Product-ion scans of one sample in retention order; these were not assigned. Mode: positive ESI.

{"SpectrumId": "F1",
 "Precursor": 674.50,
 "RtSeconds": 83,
 "mz": [500.6807,498.6830,490.6502,432.6915,430.6993,402.8249,400.8265,392.7963,390.7976,382.7657,372.7370,266.8474,258.8148,256.8187,254.8219,232.8944,226.9503,218.9187,216.9219,206.8922,203.0515,191.0395],
 "abundance": [21.2,21.5,22.9,22.7,23.0,25.9,22.4,23.3,23.2,22.1,21.6,23.9,22.3,40.9,38.2,30.8,50.1,35.4,100.0,24.8,60.4,44.1]}

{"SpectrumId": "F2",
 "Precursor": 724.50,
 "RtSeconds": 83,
 "mz": [714.6709,712.6708,704.6443,702.6445,586.7290,578.6901,576.6979,566.6689,402.8219,392.7959,390.7975,382.7665,256.8212,254.8235,232.8961,226.9513,219.0253,218.9205,216.9226,206.8937,203.0521,191.0398],
 "abundance": [22.0,32.5,26.7,24.9,19.4,23.8,25.9,22.1,25.3,29.5,23.7,24.5,25.7,20.2,25.6,51.3,29.3,30.2,100.0,20.7,82.6,32.3]}

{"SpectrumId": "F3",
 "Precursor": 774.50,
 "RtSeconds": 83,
 "mz": [772.6306,770.6329,768.5955,764.5926,762.5999,760.6002,754.5692,752.5710,666.5264,664.5266,606.5690,548.6132,490.6502,432.6940,430.6965,392.7974,382.7700,226.9514,219.0267,216.9226,203.0528,191.0415],
 "abundance": [42.8,48.2,37.8,35.8,45.2,52.2,37.0,43.7,37.0,40.7,38.2,40.7,39.3,37.0,41.7,41.9,39.8,61.5,35.8,100.0,98.2,40.6]}

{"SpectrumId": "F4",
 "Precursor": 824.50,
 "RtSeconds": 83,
 "mz": [822.5571,820.5625,818.5505,816.5212,814.5093,812.5299,810.5285,808.5286,806.4794,804.4849,802.4965,784.4375,782.4418,780.4383,760.5977,712.6630,692.6098,566.6650,226.9495,216.9209,203.0512,191.0392],
 "abundance": [62.9,79.8,75.0,58.1,69.4,47.1,74.7,66.1,74.7,65.8,66.6,41.4,47.1,41.7,41.2,37.9,39.3,36.4,58.4,100.0,97.4,39.5]}

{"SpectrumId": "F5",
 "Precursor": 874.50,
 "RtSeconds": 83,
 "mz": [822.5438,818.5407,814.5132,812.5257,810.5346,808.5120,806.4911,804.4801,802.4992,800.5062,798.4836,796.4363,794.4544,792.4658,790.4666,784.4348,782.4357,762.6016,694.6077,226.9495,216.9218,203.0511],
 "abundance": [48.2,56.6,61.3,73.9,73.2,65.1,57.7,70.7,76.4,64.6,79.6,43.7,44.6,65.0,54.0,45.3,63.6,53.6,46.9,71.7,100.0,91.1]}

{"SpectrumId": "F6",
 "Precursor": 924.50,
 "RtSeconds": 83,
 "mz": [906.5889,904.5438,814.5190,812.5317,810.5339,808.4896,806.4701,804.4698,802.4904,800.4957,798.4995,796.4453,794.4598,792.4696,790.4758,788.4591,784.4441,782.4383,780.4444,226.9506,216.9219,203.0516],
 "abundance": [71.2,69.7,62.3,81.6,75.7,82.3,61.7,88.5,92.6,78.3,80.2,97.2,79.8,82.5,91.1,60.9,61.1,65.0,54.8,58.7,100.0,79.0]}

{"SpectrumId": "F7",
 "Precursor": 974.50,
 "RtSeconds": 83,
 "mz": [968.5484,966.5629,964.5457,960.5084,958.5275,956.5361,954.5326,952.5135,800.4769,796.4481,794.4594,792.4707,790.4719,788.4592,786.4510,784.4492,782.4451,780.4435,778.4556,226.9531,216.9240,203.0536],
 "abundance": [60.1,61.4,69.3,52.4,77.9,84.9,71.2,70.5,81.5,67.4,62.4,79.6,82.8,51.9,62.8,85.4,100.0,97.7,48.2,50.1,73.3,59.8]}

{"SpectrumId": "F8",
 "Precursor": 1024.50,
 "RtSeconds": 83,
 "mz": [1020.4777,1016.4802,1014.4866,1012.4706,1010.4638,1008.4584,1006.4603,1004.4632,1002.4586,820.5524,800.4971,796.4435,792.4699,790.4614,788.4619,786.4412,784.4383,782.4464,780.4463,778.4453,216.9229,203.0534],
 "abundance": [67.8,70.5,94.3,53.9,58.3,64.6,87.3,100.0,70.3,48.5,49.6,57.7,57.6,53.6,58.5,49.4,74.8,89.1,83.2,47.9,53.2,59.6]}

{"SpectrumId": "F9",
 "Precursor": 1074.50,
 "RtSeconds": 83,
 "mz": [1072.4393,1070.4342,1068.4100,1066.4191,1064.4214,1062.4156,1060.3942,1058.3782,1056.3976,1054.3958,1052.4006,818.5015,812.5142,810.5100,808.4774,804.4908,802.4976,800.4961,792.4661,790.4717,782.4413,780.4449],
 "abundance": [99.0,76.9,74.3,68.5,100.0,94.7,89.2,62.6,82.3,98.9,96.7,49.5,49.8,71.5,64.8,42.9,73.4,65.1,44.8,43.7,50.5,55.0]}

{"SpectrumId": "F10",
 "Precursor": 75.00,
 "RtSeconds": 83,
 "mz": [72.0782,64.0174,61.0400,60.0634,59.0597,58.0641,56.0487],
 "abundance": [3.5,4.1,14.3,5.8,100.0,3.3,3.5]}

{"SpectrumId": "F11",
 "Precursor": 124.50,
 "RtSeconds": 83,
 "mz": [119.0863,118.0846,104.1048,96.0769,90.9742,84.0799,84.0421,82.9431,80.9461,72.0787,70.0638,64.0147,60.0795,59.0709,58.0636,56.0489],
 "abundance": [9.3,88.8,21.5,11.9,5.5,4.5,13.0,10.5,33.5,4.4,4.6,3.1,22.8,43.5,100.0,5.7]}

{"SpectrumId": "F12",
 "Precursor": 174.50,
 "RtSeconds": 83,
 "mz": [163.0624,156.0798,156.0441,151.0496,145.0504,140.0679,138.9078,130.0977,127.0400,119.0914,118.0873,116.0718,110.0716,95.0597,90.9776,85.0286,83.0604,82.9457,80.9481,70.0654,60.0557,59.0622],
 "abundance": [7.0,5.5,9.8,8.8,6.9,7.4,8.8,8.4,7.1,6.4,63.8,14.8,23.8,7.8,31.7,9.8,5.7,42.2,100.0,51.9,7.4,11.6]}

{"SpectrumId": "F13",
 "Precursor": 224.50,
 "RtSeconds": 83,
 "mz": [219.0856,219.0266,205.0614,204.0572,203.0527,202.0696,191.0419,177.0628,164.0311,158.9637,150.0134,134.0189,104.9909,98.9180,96.9202,90.9760,82.9435,80.9465],
 "abundance": [3.0,5.9,11.0,36.1,100.0,5.0,16.3,3.7,3.9,7.1,3.3,3.5,8.4,4.1,12.5,30.8,28.8,88.2]}

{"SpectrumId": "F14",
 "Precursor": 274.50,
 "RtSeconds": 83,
 "mz": [225.0334,221.0185,218.9190,216.9223,208.8900,206.8937,204.0558,203.0515,198.8612,191.0402,165.0130,158.9632,149.0230,140.9027,140.0673,138.9051,135.0015,104.9904,96.9196,90.9751,82.9430,80.9461],
 "abundance": [12.4,20.2,6.1,17.3,8.8,12.7,11.6,75.4,6.5,7.0,11.6,7.3,7.0,6.7,15.1,6.8,7.6,15.8,12.4,16.3,30.2,100.0]}

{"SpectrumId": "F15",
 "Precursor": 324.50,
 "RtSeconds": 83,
 "mz": [301.1401,280.0918,256.8188,221.0169,218.9182,216.9205,208.8894,206.8915,204.0557,203.0504,198.8602,196.8635,191.0382,158.9624,140.9020,140.0666,138.9053,134.0169,96.9203,90.9749,82.9431,80.9460],
 "abundance": [9.2,11.9,7.9,8.0,14.8,41.5,14.9,19.7,14.9,100.0,11.0,11.7,27.7,8.8,9.2,32.2,7.3,7.6,17.5,21.3,33.7,83.3]}

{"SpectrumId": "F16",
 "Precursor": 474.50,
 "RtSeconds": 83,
 "mz": [467.1004,382.7652,314.7791,266.8492,264.8508,258.8175,256.8207,254.8226,232.8959,226.9516,218.9197,216.9222,208.8906,206.8930,198.8611,196.8644,191.0395,158.9634,96.9209,90.9751,82.9437,80.9462],
 "abundance": [15.8,14.2,21.2,17.9,15.4,21.6,48.7,31.8,17.9,32.4,42.3,100.0,27.8,38.1,29.2,29.1,32.3,15.8,14.3,13.0,16.1,29.5]}

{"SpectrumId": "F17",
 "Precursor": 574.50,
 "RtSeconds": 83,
 "mz": [440.7229,402.8217,392.7933,390.7967,384.7622,382.7648,380.7695,374.7335,372.7366,266.8487,264.8510,258.8156,256.8192,254.8221,226.9500,218.9190,216.9209,208.8895,206.8926,198.8616,196.8632,191.0389],
 "abundance": [20.3,18.4,32.1,24.7,22.3,30.3,19.8,19.2,19.7,28.8,26.5,31.7,64.0,42.7,33.0,33.9,100.0,32.2,48.3,29.3,23.2,40.7]}

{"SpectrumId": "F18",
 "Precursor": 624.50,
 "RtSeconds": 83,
 "mz": [508.7094,432.6933,430.6946,392.7932,382.7644,380.7692,372.7371,266.8484,264.8516,258.8175,256.8197,254.8244,232.8960,226.9506,218.9194,216.9223,208.8895,206.8934,203.0516,198.8618,196.8638,191.0405],
 "abundance": [23.7,25.5,25.4,31.3,32.4,26.9,31.1,29.2,28.3,38.1,76.7,58.9,25.3,39.1,33.4,100.0,26.4,36.7,33.4,28.1,32.4,42.9]}

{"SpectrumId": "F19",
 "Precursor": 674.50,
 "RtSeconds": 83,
 "mz": [500.6799,498.6818,490.6543,488.6527,432.6928,430.6979,400.8271,392.7960,390.7997,382.7672,374.7340,264.8513,258.8164,256.8192,254.8221,232.8966,226.9509,218.9193,216.9223,206.8928,203.0519,191.0394],
 "abundance": [21.9,24.7,27.0,24.5,24.5,27.9,27.1,29.1,26.8,22.2,22.4,22.0,24.0,45.3,42.5,29.7,42.9,32.2,100.0,29.7,51.9,45.9]}

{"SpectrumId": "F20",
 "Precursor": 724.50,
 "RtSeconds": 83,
 "mz": [722.7037,714.6747,712.6710,704.6406,702.6452,586.7252,578.6973,576.6980,548.6119,392.7969,390.7993,382.7666,266.8498,256.8200,254.8247,232.8977,226.9513,218.9197,216.9228,206.8941,203.0525,191.0409],
 "abundance": [21.7,22.8,30.4,26.7,30.2,24.2,21.7,23.3,21.8,24.5,27.7,28.5,21.7,26.7,25.0,28.5,50.1,29.3,100.0,23.3,71.3,37.1]}

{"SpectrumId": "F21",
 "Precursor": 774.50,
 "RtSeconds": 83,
 "mz": [772.6328,770.6281,764.5889,762.5990,760.6005,754.5679,752.5753,666.5184,664.5294,608.5675,606.5670,548.6082,490.6546,488.6563,432.6933,430.6965,392.7965,256.8208,226.9516,216.9224,203.0526,191.0407],
 "abundance": [48.1,46.3,42.1,46.5,45.3,35.0,38.1,34.5,37.8,36.7,34.4,35.8,40.8,35.6,36.9,36.5,34.1,34.8,50.0,86.9,100.0,37.4]}

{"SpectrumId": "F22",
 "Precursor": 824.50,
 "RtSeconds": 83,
 "mz": [822.5507,820.5573,818.5421,816.5054,814.5171,812.5278,810.5265,808.5314,806.4708,804.4854,802.4970,800.4919,784.4373,782.4440,780.4487,754.5706,664.5221,626.6232,226.9503,216.9212,203.0513,191.0388],
 "abundance": [47.4,78.1,77.5,52.4,72.0,63.4,82.9,73.6,68.3,76.1,80.8,47.7,42.0,51.5,54.2,36.2,38.5,42.9,51.0,100.0,97.8,45.8]}

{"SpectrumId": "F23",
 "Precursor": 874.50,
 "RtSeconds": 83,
 "mz": [854.6030,814.5137,812.5338,810.5412,808.5305,806.5032,804.4957,802.4998,800.5003,798.4635,794.4604,792.4677,790.4684,788.4620,784.4411,782.4409,780.4450,674.5505,226.9514,216.9223,203.0518,191.0387],
 "abundance": [49.8,47.9,60.2,56.9,59.2,53.2,56.3,82.5,80.8,85.5,64.6,61.0,53.0,47.2,65.5,76.5,58.8,45.7,61.7,100.0,78.8,51.4]}

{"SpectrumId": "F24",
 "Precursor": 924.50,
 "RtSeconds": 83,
 "mz": [912.5657,906.5879,902.5436,814.5166,812.5353,810.5312,808.5157,804.4943,802.4993,800.4976,798.4797,796.4465,794.4567,792.4714,790.4763,788.4660,786.4435,784.4399,782.4447,780.4448,216.9225,203.0523],
 "abundance": [63.2,67.7,53.0,55.8,68.0,71.6,71.4,67.2,98.4,100.0,91.5,69.0,69.3,83.2,82.3,61.2,53.4,74.9,57.1,50.9,67.8,68.3]}

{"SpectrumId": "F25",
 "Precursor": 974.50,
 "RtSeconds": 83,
 "mz": [966.5463,964.5472,962.5278,960.4982,958.5197,956.5282,954.5276,802.5036,800.4910,798.4232,796.4360,794.4540,792.4695,790.4678,788.4675,786.4395,784.4353,782.4469,780.4439,226.9511,216.9234,203.0533],
 "abundance": [74.5,50.6,51.5,59.5,74.1,74.9,71.2,44.2,60.3,43.7,67.1,62.0,75.1,64.2,58.3,43.8,60.9,88.1,74.4,43.4,58.3,100.0]}

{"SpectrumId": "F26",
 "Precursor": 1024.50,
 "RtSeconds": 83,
 "mz": [1022.4631,1020.4853,1018.4643,1014.4684,1012.4797,1010.4436,1008.4487,1006.4593,1004.4592,1002.4521,814.4844,812.5269,796.4245,794.4459,792.4692,788.4686,786.4387,784.4372,782.4415,780.4426,216.9208,203.0507],
 "abundance": [55.8,44.3,49.5,84.9,44.2,57.5,51.4,63.1,77.3,52.9,48.3,43.1,62.2,59.9,51.8,62.0,45.0,65.2,100.0,78.1,48.8,79.4]}

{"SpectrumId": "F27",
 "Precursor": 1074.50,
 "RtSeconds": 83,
 "mz": [1072.4452,1070.4270,1068.4034,1067.4640,1066.4188,1064.4055,1062.4133,1060.4088,1058.3798,1056.3834,1054.4012,1052.3800,812.5197,810.5229,806.4727,804.4901,802.4899,800.4969,798.4794,790.4647,782.4376,203.0508],
 "abundance": [77.8,92.7,63.1,45.2,66.8,100.0,82.9,58.6,95.7,73.5,80.0,70.7,71.8,58.8,49.4,56.7,64.6,68.4,48.9,52.4,63.5,49.5]}

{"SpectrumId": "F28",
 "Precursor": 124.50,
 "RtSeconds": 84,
 "mz": [119.0882,118.0854,105.1081,104.1051,96.0763,90.9751,84.0781,84.0426,83.0200,82.9429,80.9460,72.0794,70.0633,64.0144,60.0793,59.0709,58.0639,56.0486],
 "abundance": [15.1,100.0,3.4,34.0,9.7,7.3,4.1,13.5,3.3,9.8,35.5,4.8,4.5,4.8,24.8,43.4,87.4,5.2]}

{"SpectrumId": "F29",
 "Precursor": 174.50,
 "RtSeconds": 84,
 "mz": [171.1006,163.0614,156.0752,156.0414,151.0447,145.0476,138.9040,130.0909,119.0858,118.0839,116.0695,110.0691,95.0579,90.9742,85.0264,84.0787,83.0571,82.9429,80.9458,70.0632,59.0637,58.0631],
 "abundance": [6.7,7.9,6.6,7.4,9.5,7.4,7.3,7.7,6.6,100.0,13.3,22.5,6.8,25.2,12.0,5.8,8.2,34.5,88.9,46.7,15.0,8.6]}

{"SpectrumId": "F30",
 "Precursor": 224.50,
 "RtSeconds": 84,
 "mz": [219.0253,205.0581,204.0557,203.0512,202.0679,191.0394,177.0613,164.0283,158.9627,134.0182,104.9924,98.9187,96.9214,90.9763,82.9447,80.9476],
 "abundance": [5.7,12.6,34.4,100.0,4.2,15.9,3.3,3.1,7.6,3.7,8.3,4.4,12.5,31.5,28.1,69.9]}

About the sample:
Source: Homo sapiens
MS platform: TripleTOF 5600+
Clinical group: NASH with hepatocellular carcinoma
Material: serum
Method: SWATH positive mode
Data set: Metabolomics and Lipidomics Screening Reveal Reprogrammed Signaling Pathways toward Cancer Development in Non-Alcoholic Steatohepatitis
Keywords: NASH, HCC, Cancer, Metabolomics
